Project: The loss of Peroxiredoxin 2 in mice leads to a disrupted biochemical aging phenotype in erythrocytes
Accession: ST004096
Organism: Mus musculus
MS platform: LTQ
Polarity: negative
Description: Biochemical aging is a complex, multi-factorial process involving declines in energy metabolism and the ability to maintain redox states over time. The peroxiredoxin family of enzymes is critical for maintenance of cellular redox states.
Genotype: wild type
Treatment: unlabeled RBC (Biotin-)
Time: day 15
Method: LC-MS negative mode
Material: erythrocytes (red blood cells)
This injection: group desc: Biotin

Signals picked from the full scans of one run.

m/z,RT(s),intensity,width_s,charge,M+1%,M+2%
232.2,330,1.1e5,2,1,24,7
398.5,330,1.9e4,11,-,-,-
281.3,331,2.6e6,2,1,19,-
326.8,331,7.3e4,2,-,-,-
559.5,331,4.0e4,12,-,-,-
563.8,331,2.1e4,2,1,30,-
423.0,331,2.0e4,3,-,-,-
278.3,331,1.8e4,3,-,-,-
297.4,331,5.6e4,6,-,-,-
327.2,331,3.5e4,3,-,-,-
405.5,331,2.5e4,8,-,-,-
759.6,331,4.8e4,12,1,61,-
331.3,332,4.7e5,2,1,26,7
269.3,332,4.1e5,2,1,20,-
662.7,332,1.6e4,5,-,-,-
345.3,332,2.7e5,15,-,-,-
351.3,332,2.5e5,3,1,25,8
359.3,332,3.4e4,3,-,-,-
347.4,332,2.6e4,8,1,39,-
660.6,332,1.6e4,1,-,-,-
360.3,332,1.6e4,2,-,-,-
302.6,332,4.0e5,2,1,22,-
301.6,332,1.3e5,1,-,-,-
461.3,332,5.8e4,4,1,30,-
246.2,332,5.7e4,2,1,27,-
300.5,332,3.0e4,2,-,-,-
646.6,332,2.2e4,8,-,-,-
183.2,333,1.9e4,36,-,-,-
307.3,333,9.3e4,2,1,24,-
446.4,333,5.8e4,13,1,44,-
427.2,333,1.6e4,2,-,-,-
248.2,334,1.0e5,2,1,21,-
372.3,334,2.5e4,2,-,-,-
834.5,334,6.7e4,8,-,-,-
524.3,334,5.2e4,2,-,-,-
404.4,334,3.5e4,46,-,-,-
560.6,334,3.1e4,4,1,53,-
295.3,334,2.9e4,3,-,-,-
208.2,334,1.6e4,4,-,-,-
445.4,334,1.5e5,15,-,-,-
832.6,334,6.2e4,8,-,-,-
406.5,334,2.2e4,2,-,-,-
205.2,335,5.3e5,2,1,16,2
500.3,335,1.1e5,1,1,33,5
339.3,335,4.1e4,2,1,36,-
314.6,335,3.3e4,2,-,-,-
794.1,335,1.8e4,6,1,63,-
346.4,335,8.5e4,15,-,-,-
717.6,335,2.9e4,10,1,68,-
373.3,335,1.8e4,3,-,-,-
599.4,335,2.1e4,2,-,-,-
167.2,335,1.7e4,14,-,-,-
151.2,336,3.4e4,19,-,-,-
394.5,336,3.2e4,1,-,-,-
663.2,336,3.5e4,1,-,-,-
155.1,336,2.5e4,4,-,-,-
484.4,336,2.4e4,3,-,-,-
401.4,336,2.1e4,3,-,-,-
280.5,336,2.0e4,3,-,-,-
863.2,336,1.9e4,2,-,-,-
117.1,336,1.7e4,3,-,-,-
176.3,336,1.7e4,3,-,-,-
637.4,337,5.9e6,2,1,26,6
532.2,337,8.9e4,2,-,-,-
633.9,337,5.5e4,2,-,-,-
835.5,337,5.0e4,2,1,51,-
402.4,337,4.3e4,2,-,-,-
379.4,337,4.3e4,2,-,-,-
113.1,337,4.2e4,2,-,-,-
311.4,337,3.6e4,2,-,-,-
377.2,337,2.7e4,2,-,-,-
525.2,337,2.0e4,2,-,-,-
483.3,337,1.8e4,3,-,-,-
415.4,337,1.6e4,4,-,-,-
318.6,337,2.8e7,2,1,19,3
317.8,337,9.0e6,2,-,-,-
636.4,337,2.8e6,2,-,-,-
316.8,337,1.2e6,2,-,-,-
364.2,337,5.7e5,2,1,28,4
363.3,337,1.9e5,3,-,-,-
604.6,337,6.1e4,2,1,44,-
650.5,337,4.0e4,2,-,-,-
416.3,337,3.8e4,3,-,-,-
764.4,337,2.9e4,3,-,-,-
765.4,337,2.6e4,3,-,-,-
530.8,337,2.4e4,2,-,-,-
410.4,337,1.9e4,2,1,37,-
573.5,337,1.9e4,4,-,-,-
153.1,337,1.7e4,2,-,-,-
125.1,337,1.6e4,4,-,-,-
500.3,337,1.3e5,2,1,26,-
315.5,337,6.4e4,2,-,-,-
186.2,337,5.1e4,57,-,-,-
722.4,337,4.3e4,3,-,-,-
660.0,337,2.8e4,3,-,-,-
362.1,337,2.5e4,3,-,-,-
665.3,337,2.2e4,2,-,-,-
606.7,337,2.0e4,2,-,-,-
572.4,337,1.8e4,2,-,-,-
440.2,337,1.7e4,2,-,-,-
